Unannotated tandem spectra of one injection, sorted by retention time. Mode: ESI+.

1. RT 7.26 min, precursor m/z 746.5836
71.089;48,
85.104;86,
87.048;46,
89.063;425,
99.119;47,
111.120;47,
113.136;73,
117.094;91,
127.152;86,
131.074;36,
133.090;999,
134.092;74,
161.122;40,
175.101;47,
177.117;543,
178.121;42,
183.216;39,
221.143;151,
227.244;38,
265.172;61,
271.270;68,
309.202;38,
315.297;101,
547.346;67,
729.556;250,
730.561;102,
731.563;33,
746.583;579

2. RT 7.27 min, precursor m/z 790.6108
71.089;40,
85.104;82,
87.047;55,
89.062;390,
99.120;48,
111.120;27,
113.136;79,
117.094;72,
127.151;85,
131.074;61,
133.090;999,
134.093;71,
161.123;49,
175.100;67,
177.116;557,
178.121;55,
183.216;70,
221.143;130,
227.243;60,
265.172;76,
271.270;90,
309.198;44,
315.298;110,
353.224;42,
591.375;56,
773.583;245,
774.588;115,
790.612;686

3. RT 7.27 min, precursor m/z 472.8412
85.104;388,
87.048;160,
89.063;999,
124.082;206,
133.089;977,
135.121;142,
142.090;259,
144.082;224,
154.090;990,
172.103;146,
177.117;393,
207.062;147,
221.050;218,
233.079;166,
239.061;173,
240.121;132,
251.087;296,
277.100;145,
289.169;178,
321.132;193,
333.200;159,
375.209;150,
413.297;125,
419.234;195,
450.294;363,
450.794;158,
471.339;404

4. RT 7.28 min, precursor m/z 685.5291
71.089;74,
85.104;158,
87.048;60,
89.063;596,
90.066;39,
97.104;43,
99.119;35,
111.120;61,
113.136;80,
117.094;86,
127.151;45,
131.073;51,
133.090;999,
134.093;84,
177.117;460,
178.118;42,
221.144;100,
227.243;45,
271.269;39,
315.298;59,
362.245;34,
384.255;37,
450.293;34,
503.314;36,
636.423;34,
651.393;76,
683.456;75,
685.527;37

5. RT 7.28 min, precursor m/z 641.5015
71.088;55,
85.104;168,
87.046;51,
89.063;605,
90.066;43,
97.104;31,
99.120;41,
111.121;64,
113.135;86,
117.094;75,
127.152;46,
131.073;40,
133.090;999,
134.093;70,
175.102;49,
177.117;509,
178.119;43,
183.218;32,
221.143;100,
227.242;43,
271.270;36,
315.297;37,
340.228;33,
406.274;61,
459.294;39,
607.365;42,
639.428;104,
641.507;28

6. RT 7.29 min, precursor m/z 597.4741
69.073;34,
71.089;71,
85.104;120,
87.047;50,
89.063;688,
90.066;45,
99.121;55,
107.073;31,
111.121;37,
113.136;56,
117.094;51,
127.151;52,
131.074;50,
133.089;999,
134.093;91,
175.099;31,
177.117;457,
221.143;69,
233.085;38,
318.219;37,
362.243;42,
371.232;34,
381.104;46,
415.264;47,
428.285;46,
563.333;35,
595.400;133,
597.470;41

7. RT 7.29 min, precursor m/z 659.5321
85.104;114,
87.047;37,
89.063;456,
99.120;48,
111.120;43,
113.135;55,
117.094;59,
127.151;80,
133.090;999,
134.092;64,
142.090;80,
154.091;138,
175.102;36,
177.117;505,
178.121;54,
183.215;48,
221.144;142,
227.242;56,
265.172;50,
271.270;58,
309.198;38,
315.297;83,
415.266;40,
459.291;127,
482.397;99,
641.502;298,
642.505;95,
659.533;127

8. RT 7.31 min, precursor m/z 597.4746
71.088;67,
85.104;218,
87.047;47,
89.062;679,
90.067;43,
97.103;29,
99.120;56,
107.073;38,
111.119;58,
113.136;96,
117.095;51,
125.136;27,
127.153;34,
133.090;999,
134.094;54,
144.082;29,
177.117;393,
178.122;33,
221.146;64,
227.243;31,
271.271;28,
283.182;37,
362.244;51,
371.241;31,
384.255;32,
415.267;39,
595.400;52,
597.475;30

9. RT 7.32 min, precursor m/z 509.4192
71.089;69,
85.104;161,
87.048;55,
89.063;773,
90.065;41,
97.106;40,
99.121;32,
111.120;67,
113.136;37,
117.094;30,
127.151;36,
131.073;37,
133.090;999,
134.094;90,
177.116;355,
178.120;37,
195.127;36,
221.147;54,
274.187;39,
283.182;63,
289.169;48,
296.199;44,
327.211;87,
333.198;91,
340.233;32,
377.228;52,
475.285;49,
507.342;194

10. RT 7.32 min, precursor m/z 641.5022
71.088;51,
85.104;118,
87.046;36,
89.063;580,
90.066;37,
99.121;58,
107.073;27,
111.121;38,
113.135;61,
117.094;57,
127.152;63,
131.076;37,
133.090;999,
134.094;66,
175.101;27,
177.117;392,
178.121;42,
183.217;28,
221.146;67,
227.243;32,
340.229;35,
362.241;33,
384.260;28,
415.265;30,
459.293;39,
607.368;46,
627.482;27,
638.438;27

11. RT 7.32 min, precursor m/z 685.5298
71.089;50,
85.104;128,
87.048;48,
89.063;548,
90.067;27,
111.120;44,
113.137;56,
117.094;68,
127.152;70,
131.074;48,
133.090;999,
134.093;65,
161.123;34,
175.101;31,
177.117;458,
178.122;42,
183.216;56,
221.144;82,
227.242;45,
239.156;28,
257.254;28,
265.171;37,
271.271;42,
315.299;53,
355.290;35,
651.396;68,
682.459;38,
685.530;47

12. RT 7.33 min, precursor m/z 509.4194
71.088;147,
85.104;214,
87.047;58,
89.063;985,
90.065;52,
107.074;48,
111.120;67,
113.136;57,
117.094;49,
127.152;45,
133.090;999,
134.094;68,
144.083;44,
177.117;380,
221.144;46,
239.159;45,
274.188;54,
283.182;44,
289.173;61,
318.212;33,
327.210;84,
333.196;78,
375.206;41,
377.223;100,
419.232;34,
475.285;66,
476.288;36,
507.337;74

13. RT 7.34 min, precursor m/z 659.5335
71.089;45,
85.104;114,
87.047;30,
89.063;473,
99.120;58,
111.120;41,
113.136;62,
117.094;67,
127.152;74,
131.075;38,
133.090;999,
134.093;60,
161.122;29,
177.117;511,
178.121;39,
183.216;75,
221.144;126,
227.243;64,
265.171;61,
271.271;96,
309.198;29,
315.298;84,
415.265;29,
459.292;98,
641.501;260,
642.508;82,
643.505;31,
659.534;95

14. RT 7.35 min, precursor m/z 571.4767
71.089;46,
85.104;125,
87.047;36,
89.062;517,
99.121;48,
111.120;42,
113.136;60,
117.094;45,
127.152;71,
131.075;25,
133.090;999,
134.093;77,
177.117;488,
178.120;39,
183.215;49,
221.145;95,
227.242;51,
239.155;32,
265.173;30,
271.270;62,
283.182;46,
315.298;60,
327.211;52,
371.238;210,
372.242;47,
553.446;270,
554.450;81,
571.477;32

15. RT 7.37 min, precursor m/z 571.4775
71.088;47,
85.104;134,
87.048;38,
89.063;547,
99.120;46,
111.120;35,
113.136;71,
117.094;48,
127.151;67,
133.090;999,
134.094;56,
175.100;27,
177.117;479,
178.120;42,
183.216;66,
221.145;93,
227.243;48,
239.155;29,
271.272;63,
283.184;42,
315.298;67,
327.210;60,
340.228;26,
371.238;203,
372.242;42,
553.447;280,
554.451;94,
571.478;35

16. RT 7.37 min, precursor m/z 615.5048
71.089;49,
85.104;106,
89.063;508,
99.120;43,
111.120;28,
113.135;70,
117.094;60,
125.135;28,
127.151;76,
133.090;999,
134.092;66,
141.168;27,
175.102;31,
177.117;477,
178.120;52,
183.217;100,
221.144;114,
227.244;44,
265.173;36,
271.271;69,
283.183;29,
315.298;65,
327.210;32,
371.238;33,
415.267;155,
597.474;300,
598.478;105,
615.505;54

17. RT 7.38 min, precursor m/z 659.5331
71.089;37,
85.105;120,
89.063;485,
99.120;42,
111.121;31,
113.136;69,
117.095;73,
127.152;75,
131.074;35,
133.090;999,
134.094;60,
141.169;37,
175.101;32,
177.117;492,
178.120;35,
183.216;154,
221.144;147,
227.245;57,
265.171;44,
271.270;77,
309.198;34,
315.298;74,
415.263;29,
428.285;28,
459.294;109,
641.503;275,
642.505;105,
659.532;101

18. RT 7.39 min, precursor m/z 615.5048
71.089;52,
85.104;114,
87.047;32,
89.063;520,
99.120;46,
111.120;43,
113.136;68,
117.094;68,
127.152;78,
133.090;999,
134.093;74,
141.167;38,
177.117;526,
178.119;35,
183.216;132,
221.144;107,
227.242;50,
265.171;38,
271.270;73,
309.200;30,
315.297;74,
327.211;31,
371.240;30,
415.266;157,
416.270;34,
597.475;276,
598.480;79,
615.503;66

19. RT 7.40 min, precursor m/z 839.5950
89.064;7,
133.090;13,
177.116;8,
835.645;5,
836.649;8,
839.596;999

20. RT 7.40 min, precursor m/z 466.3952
69.074;27,
71.088;164,
83.090;30,
85.104;242,
86.110;28,
87.046;35,
89.063;999,
90.067;45,
97.104;44,
111.121;38,
113.134;47,
127.151;36,
133.090;954,
134.092;81,
177.117;302,
178.119;29,
183.215;35,
195.128;50,
239.156;50,
274.185;27,
283.182;168,
289.170;38,
318.215;78,
333.199;61,
377.228;52,
419.238;30,
431.257;93,
463.277;30

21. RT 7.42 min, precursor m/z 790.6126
71.088;38,
85.104;115,
87.047;47,
89.063;503,
99.120;48,
111.120;31,
113.136;84,
117.094;115,
127.152;95,
131.074;77,
133.090;999,
134.093;78,
141.167;41,
161.122;54,
175.102;46,
177.117;594,
178.121;46,
183.216;165,
221.145;144,
227.245;73,
265.173;78,
271.271;117,
309.199;46,
315.298;106,
591.375;51,
773.586;214,
774.587;91,
790.612;657

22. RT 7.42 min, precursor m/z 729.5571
71.089;51,
85.104;113,
87.048;73,
89.063;579,
99.121;49,
113.135;60,
117.095;99,
127.153;81,
131.074;85,
133.090;999,
134.094;77,
141.168;41,
161.122;46,
175.102;37,
177.117;463,
178.122;53,
183.216;166,
221.144;112,
227.244;71,
265.173;45,
271.272;56,
315.296;55,
384.261;33,
406.270;34,
547.348;33,
695.419;68,
696.431;27,
729.561;59

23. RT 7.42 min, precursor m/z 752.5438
751.541;999,
752.544;396

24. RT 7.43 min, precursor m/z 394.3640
71.089;90,
85.105;235,
89.063;999,
99.122;78,
133.089;916,
138.036;120,
139.037;91,
145.106;97,
147.043;171,
151.100;202,
157.104;90,
160.051;132,
177.119;139,
179.002;115,
182.065;142,
195.128;770,
196.133;118,
204.078;80,
205.022;223,
207.017;123,
230.161;167,
249.046;258,
251.051;119,
263.062;87,
293.074;164,
337.103;204,
377.337;209,
381.131;158

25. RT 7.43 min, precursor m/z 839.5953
89.063;8,
133.089;15,
836.646;6,
839.595;999

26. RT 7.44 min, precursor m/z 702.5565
71.089;42,
85.104;90,
87.046;37,
89.063;471,
99.120;51,
111.120;32,
113.136;72,
117.094;72,
127.152;87,
131.073;48,
133.090;999,
134.092;76,
141.167;43,
161.122;31,
175.102;41,
177.117;481,
178.121;44,
183.216;149,
221.144;127,
227.244;62,
265.172;60,
271.270;98,
309.198;28,
315.299;97,
503.320;69,
685.531;237,
686.534;89,
702.557;410

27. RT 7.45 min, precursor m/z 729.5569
71.089;36,
85.104;89,
87.047;57,
89.062;605,
99.121;37,
111.121;43,
113.136;76,
117.095;77,
127.152;93,
131.075;46,
133.090;999,
134.093;75,
135.104;30,
175.101;54,
177.117;527,
178.119;41,
183.216;164,
221.145;119,
227.244;57,
265.171;33,
271.270;84,
315.297;44,
384.260;57,
406.270;44,
431.260;40,
680.456;32,
695.424;188,
696.430;48

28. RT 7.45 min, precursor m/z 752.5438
751.540;999,
752.544;382

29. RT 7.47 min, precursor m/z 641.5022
71.089;68,
85.105;144,
87.047;36,
89.063;655,
99.119;42,
113.135;54,
117.094;70,
127.151;61,
131.074;43,
133.090;999,
134.093;80,
141.167;39,
177.117;381,
178.120;50,
183.215;129,
221.145;53,
227.242;38,
239.156;34,
271.272;53,
315.300;32,
325.208;219,
326.210;48,
337.115;169,
340.229;81,
340.731;34,
362.245;46,
459.291;42,
607.371;97

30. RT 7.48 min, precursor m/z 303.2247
71.016;210,
89.027;999,
90.030;35,
99.012;89,
116.965;31,
117.019;29,
131.041;29,
134.979;57,
145.090;218,
146.094;68,
179.004;66,
205.022;55,
207.021;30,
223.033;37,
249.049;102,
251.048;43,
293.074;54

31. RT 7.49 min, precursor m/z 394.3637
71.088;267,
85.104;610,
89.063;994,
95.088;89,
99.120;81,
133.089;999,
147.042;146,
151.101;336,
155.015;81,
177.114;143,
195.127;843,
207.025;81,
230.160;119,
245.052;182,
293.075;101,
371.208;89,
377.331;121,
381.131;91,
391.770;80

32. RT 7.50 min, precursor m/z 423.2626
134.988;103,
152.999;452,
162.984;332,
180.995;999,
181.998;44,
199.006;157,
237.059;43

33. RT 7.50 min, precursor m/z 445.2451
179.073;45,
259.041;39,
315.106;51,
333.117;28,
389.181;69,
443.347;999,
445.246;153

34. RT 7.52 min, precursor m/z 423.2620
89.063;24,
134.988;118,
152.999;531,
162.984;380,
180.994;999,
181.998;43,
199.005;169,
237.058;37

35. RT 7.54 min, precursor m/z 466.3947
71.089;154,
85.104;240,
87.049;39,
89.063;999,
90.066;67,
107.075;24,
111.120;27,
117.094;30,
127.151;39,
133.089;900,
134.093;79,
151.102;36,
161.069;26,
177.116;228,
178.120;30,
180.994;56,
183.216;35,
195.127;61,
205.019;42,
230.162;30,
239.156;48,
249.049;42,
252.172;34,
283.182;116,
284.189;25,
387.227;37,
431.258;90,
433.253;25

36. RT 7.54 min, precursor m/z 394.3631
71.088;135,
83.089;60,
85.105;190,
89.062;999,
107.073;69,
133.090;879,
134.092;41,
147.042;166,
148.044;46,
151.100;177,
159.122;59,
177.116;175,
179.003;54,
182.064;48,
183.214;59,
195.128;806,
196.132;41,
205.020;76,
207.023;95,
217.152;41,
230.160;135,
249.046;94,
251.050;58,
252.174;41,
277.099;55,
293.074;50,
377.337;222,
381.135;98

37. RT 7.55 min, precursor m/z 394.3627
71.089;179,
85.105;384,
89.063;999,
90.064;69,
97.102;40,
107.075;76,
109.104;39,
121.102;50,
126.047;46,
133.090;893,
138.037;56,
147.041;92,
147.122;50,
148.042;77,
151.100;275,
177.117;167,
183.215;68,
195.128;858,
196.130;44,
205.021;114,
223.026;48,
230.158;97,
249.048;116,
251.088;40,
277.107;39,
293.073;65,
337.104;66,
377.336;91

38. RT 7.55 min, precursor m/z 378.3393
71.089;198,
81.073;32,
83.088;47,
85.103;205,
86.104;26,
87.047;24,
89.062;999,
90.065;100,
99.118;33,
107.072;47,
133.090;578,
134.092;55,
145.103;24,
151.101;109,
159.118;36,
177.117;124,
179.003;32,
195.127;277,
196.129;39,
230.157;28

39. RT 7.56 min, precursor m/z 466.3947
71.089;100,
83.089;52,
85.103;181,
87.047;28,
89.063;999,
90.067;69,
95.089;32,
97.105;60,
99.120;42,
107.072;39,
117.093;36,
127.153;38,
133.089;902,
134.092;31,
151.100;40,
177.117;247,
183.215;64,
195.128;63,
221.146;32,
239.155;78,
249.051;32,
283.182;117,
387.231;66,
389.264;31,
399.338;46,
431.255;191,
432.260;48,
451.327;34

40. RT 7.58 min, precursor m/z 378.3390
71.088;150,
85.104;275,
87.048;30,
89.062;999,
90.067;59,
99.121;29,
107.073;53,
111.121;26,
116.967;44,
127.151;31,
133.089;637,
134.093;50,
134.977;25,
151.102;125,
160.989;35,
177.117;56,
179.002;45,
195.129;213,
196.972;27,
361.207;49

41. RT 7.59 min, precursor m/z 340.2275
105.036;264,
139.054;51,
145.020;32,
148.063;28,
161.070;209,
163.032;119,
163.078;196,
181.043;95,
183.081;78,
189.049;33,
205.099;51,
207.058;251,
225.073;54,
227.110;71,
233.075;126,
249.124;77,
251.087;338,
252.094;31,
252.172;30,
275.205;25,
277.103;249,
296.204;27,
298.285;39,
303.110;44,
318.214;154,
318.714;57,
321.129;132,
340.228;999

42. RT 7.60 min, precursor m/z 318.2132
105.037;45,
126.046;38,
137.013;53,
139.057;52,
145.020;87,
148.060;38,
149.064;138,
150.066;117,
161.068;188,
163.031;204,
181.042;200,
183.084;125,
189.049;97,
205.096;178,
207.059;331,
208.062;61,
225.069;112,
227.108;129,
233.075;280,
251.086;464,
252.090;42,
259.094;34,
275.197;51,
277.103;300,
278.105;36,
295.115;62,
296.203;80,
318.214;999

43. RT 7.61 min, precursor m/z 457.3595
133.104;8,
135.121;12,
139.076;5,
147.122;5,
189.169;32,
190.171;6,
207.179;66,
208.181;12,
215.147;12,
229.165;42,
230.168;10,
231.179;6,
233.159;42,
234.163;8,
243.182;7,
247.176;23,
275.121;5,
399.316;22,
437.354;32,
438.357;11,
439.362;7,
455.360;57,
457.360;999

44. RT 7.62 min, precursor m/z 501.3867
274.186;9,
275.117;8,
296.198;5,
319.138;5,
443.343;34,
444.349;11,
459.313;6,
499.372;16,
501.386;999

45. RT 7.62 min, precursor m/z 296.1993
81.073;37,
100.994;70,
119.004;86,
126.050;52,
137.016;40,
139.055;108,
145.022;47,
148.059;92,
160.064;44,
161.068;391,
163.031;317,
181.044;273,
183.083;288,
189.047;225,
205.095;336,
207.059;647,
208.063;42,
225.071;153,
231.061;45,
233.074;372,
234.071;40,
251.086;594,
252.091;78,
274.187;146,
275.196;75,
277.103;464,
278.102;38,
296.201;999

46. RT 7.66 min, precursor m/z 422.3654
71.088;111,
81.073;26,
83.087;22,
85.104;190,
86.104;21,
87.047;29,
89.062;999,
90.065;42,
107.071;22,
133.089;582,
134.092;64,
151.100;68,
152.979;24,
152.999;76,
162.983;45,
177.116;137,
178.118;21,
179.003;48,
180.993;179,
195.127;75,
199.004;36,
205.021;53,
206.025;27,
223.032;29,
239.155;115,
361.217;31,
361.319;49,
387.224;39

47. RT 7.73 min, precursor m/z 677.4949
133.087;7,
337.112;80,
338.115;11,
361.270;7,
365.143;141,
366.145;16,
675.461;16,
677.496;999

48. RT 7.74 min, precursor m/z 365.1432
89.062;56,
145.017;59,
151.100;61,
173.011;53,
174.995;58,
215.026;50,
243.106;53,
251.052;65,
281.123;58,
299.139;82,
319.161;107,
337.177;76,
365.144;999

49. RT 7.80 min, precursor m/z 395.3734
81.072;167,
85.104;127,
89.062;245,
95.088;209,
105.072;220,
107.088;198,
109.105;150,
117.073;141,
119.088;121,
121.105;122,
131.087;283,
133.103;468,
135.119;158,
145.104;999,
146.108;112,
147.119;526,
149.136;155,
157.105;199,
159.120;893,
160.124;124,
161.134;191,
173.136;315,
187.150;118,
195.128;170,
199.152;190,
213.169;178,
255.216;127,
395.374;881

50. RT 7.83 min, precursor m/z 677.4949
337.111;48,
338.115;9,
365.143;103,
366.144;15,
675.474;6,
677.495;999

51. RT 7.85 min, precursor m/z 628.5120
85.103;63,
89.062;621,
90.065;53,
99.119;65,
111.119;53,
117.092;98,
127.151;57,
133.088;999,
134.093;55,
141.167;60,
149.061;57,
155.183;52,
177.115;487,
178.121;56,
197.230;146,
221.142;88,
239.153;45,
241.255;55,
265.168;47,
285.286;90,
329.314;91,
337.113;71,
415.264;196,
611.485;248,
612.487;101,
625.047;56,
625.403;69,
628.513;227

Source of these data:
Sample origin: Homo sapiens
Instrument: maXis
Preparation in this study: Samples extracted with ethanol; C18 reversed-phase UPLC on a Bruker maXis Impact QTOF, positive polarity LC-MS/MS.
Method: C18 RP-UPLC maXis Impact positive mode
Clinical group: healthy late preterm infant
Material: oral cavity swab
Keywords: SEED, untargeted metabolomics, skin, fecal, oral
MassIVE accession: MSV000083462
